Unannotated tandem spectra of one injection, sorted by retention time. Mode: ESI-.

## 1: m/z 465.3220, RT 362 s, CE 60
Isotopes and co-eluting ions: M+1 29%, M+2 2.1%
51.517 362
57.033 535
65.149 360
92.341 999
92.346 464
92.623 448
96.959 885
97.613 415
245.475 429
458.607 473

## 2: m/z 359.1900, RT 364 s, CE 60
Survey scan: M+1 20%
72.932 24
79.956 999
130.049 29
222.054 24
222.082 25
247.262 26
297.880 23

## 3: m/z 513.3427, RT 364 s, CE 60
61.987 789
79.956 287
96.959 999
97.023 163
434.011 185

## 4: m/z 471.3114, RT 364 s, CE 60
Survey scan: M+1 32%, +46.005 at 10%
61.987 234
92.339 483
92.345 680
96.959 999
182.556 243

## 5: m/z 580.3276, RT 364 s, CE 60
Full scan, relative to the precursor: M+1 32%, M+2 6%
63.084 69
116.049 999
144.044 707
146.060 123
303.295 80
340.286 77

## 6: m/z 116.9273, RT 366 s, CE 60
51.404 21
65.691 24
78.705 21
82.833 23
92.340 42
99.924 999
100.924 43
108.811 24
116.927 145

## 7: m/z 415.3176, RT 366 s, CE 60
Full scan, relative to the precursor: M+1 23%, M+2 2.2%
61.039 180
61.998 195
64.249 205
64.449 198
67.714 222
82.445 231
84.793 217
92.341 999
146.718 240
151.391 223
169.282 209

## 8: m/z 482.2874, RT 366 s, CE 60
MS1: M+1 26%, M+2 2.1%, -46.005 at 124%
61.987 999
83.865 12
96.959 17
101.891 11
176.155 12
478.867 14

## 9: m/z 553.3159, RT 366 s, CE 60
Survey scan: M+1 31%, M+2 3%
61.916 134
61.987 999
74.069 152
79.956 704
94.082 160
95.951 165
96.959 735
139.099 169
169.017 164
513.009 192
538.078 218

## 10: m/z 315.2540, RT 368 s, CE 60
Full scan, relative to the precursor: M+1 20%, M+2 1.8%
172.082 484
213.827 544
258.180 518
315.253 999

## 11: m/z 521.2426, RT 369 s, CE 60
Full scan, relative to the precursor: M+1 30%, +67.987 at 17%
61.987 999
79.956 725
172.833 708
350.679 701
465.130 658

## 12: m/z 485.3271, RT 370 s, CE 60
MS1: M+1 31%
56.039 643
57.008 777
57.914 694
61.987 870
86.878 721
172.211 826
214.955 792
228.079 862
361.780 871
376.762 789
378.041 999

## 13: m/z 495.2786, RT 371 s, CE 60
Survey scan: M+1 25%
61.987 22
74.889 17
79.956 126
80.964 999
89.951 19
96.959 107
107.131 19
134.012 18
135.133 20
157.174 21
251.839 22

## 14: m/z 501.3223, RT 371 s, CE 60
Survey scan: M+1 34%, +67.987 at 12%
61.987 999
69.333 158
70.607 155
92.342 907
92.348 170
112.598 201
127.914 222
142.440 186
188.636 180
196.385 163
288.187 197

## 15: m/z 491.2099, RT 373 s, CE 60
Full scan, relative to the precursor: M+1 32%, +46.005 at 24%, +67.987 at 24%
61.987 281
78.957 999
78.962 168
79.956 243
85.973 131

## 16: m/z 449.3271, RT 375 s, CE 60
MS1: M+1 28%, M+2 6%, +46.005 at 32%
52.973 711
186.188 999
261.809 871
309.340 898
381.876 853

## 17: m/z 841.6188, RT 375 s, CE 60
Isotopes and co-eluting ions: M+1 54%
100.075 796
176.881 823
327.689 926
436.205 999
785.200 970

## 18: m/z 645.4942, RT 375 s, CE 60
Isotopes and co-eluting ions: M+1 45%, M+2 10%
61.987 999
82.867 468
140.842 568
153.865 420
228.994 502
429.046 466
645.489 636

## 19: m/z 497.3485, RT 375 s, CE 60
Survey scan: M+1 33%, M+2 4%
61.987 124
62.034 101
72.888 98
79.956 627
80.964 578
95.951 182
96.959 999
349.782 135

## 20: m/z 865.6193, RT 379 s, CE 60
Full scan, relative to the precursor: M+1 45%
75.976 758
83.049 999
492.565 887
711.494 834
814.414 913

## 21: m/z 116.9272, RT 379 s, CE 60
66.545 14
67.761 15
68.698 15
92.342 79
99.924 999
100.925 77
116.927 172

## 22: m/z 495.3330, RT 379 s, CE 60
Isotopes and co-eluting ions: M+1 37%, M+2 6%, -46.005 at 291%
61.987 332
79.956 926
80.964 999
84.865 133
87.899 162
95.951 148
96.959 953
113.888 135
162.897 147
245.850 173
384.208 160

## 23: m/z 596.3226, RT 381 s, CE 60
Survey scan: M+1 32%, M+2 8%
61.987 158
74.068 124
118.029 164
132.044 165
147.031 163
160.038 999
162.055 185
246.758 163
296.177 159
529.173 187

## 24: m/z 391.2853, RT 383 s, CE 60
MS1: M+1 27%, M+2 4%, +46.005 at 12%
57.033 242
59.966 170
63.045 194
86.020 186
157.087 192
339.941 244
391.285 999

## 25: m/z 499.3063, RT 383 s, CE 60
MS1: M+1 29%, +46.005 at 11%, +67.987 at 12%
61.987 165
96.959 999
132.087 141
155.997 137
174.882 163
192.932 158
251.021 150
273.016 161
278.099 137
303.346 184

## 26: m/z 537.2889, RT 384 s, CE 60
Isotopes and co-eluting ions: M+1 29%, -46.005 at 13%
61.987 726
79.956 799
80.963 135
96.959 999
208.976 122
210.967 114
233.252 90

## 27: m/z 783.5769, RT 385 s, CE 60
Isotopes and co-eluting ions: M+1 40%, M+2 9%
117.031 773
134.961 778
174.089 903
230.075 999
269.920 908
295.053 824
310.733 732
556.201 872

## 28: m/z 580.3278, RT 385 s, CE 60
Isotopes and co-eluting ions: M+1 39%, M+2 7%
61.987 77
86.944 76
96.959 85
116.049 999
118.028 89
131.037 119
144.044 693
146.060 129
278.786 67
469.427 80

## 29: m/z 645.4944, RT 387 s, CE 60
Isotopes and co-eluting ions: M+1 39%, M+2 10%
61.987 999
89.882 587
304.196 750
514.818 834
529.139 797

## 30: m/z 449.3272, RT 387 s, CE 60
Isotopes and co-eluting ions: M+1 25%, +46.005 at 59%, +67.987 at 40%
84.983 858
116.014 757
238.297 943
379.112 980
379.684 999
400.270 999

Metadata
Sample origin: Rattus norvegicus
Mass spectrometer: Thermo Q Exactive Orbitrap
Preparation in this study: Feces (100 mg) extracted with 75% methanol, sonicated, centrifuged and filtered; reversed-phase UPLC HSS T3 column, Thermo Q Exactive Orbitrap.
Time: 2 weeks
Material: feces
Treatment: Rhododendron molle extract
Health: CCl4-induced liver fibrosis
Run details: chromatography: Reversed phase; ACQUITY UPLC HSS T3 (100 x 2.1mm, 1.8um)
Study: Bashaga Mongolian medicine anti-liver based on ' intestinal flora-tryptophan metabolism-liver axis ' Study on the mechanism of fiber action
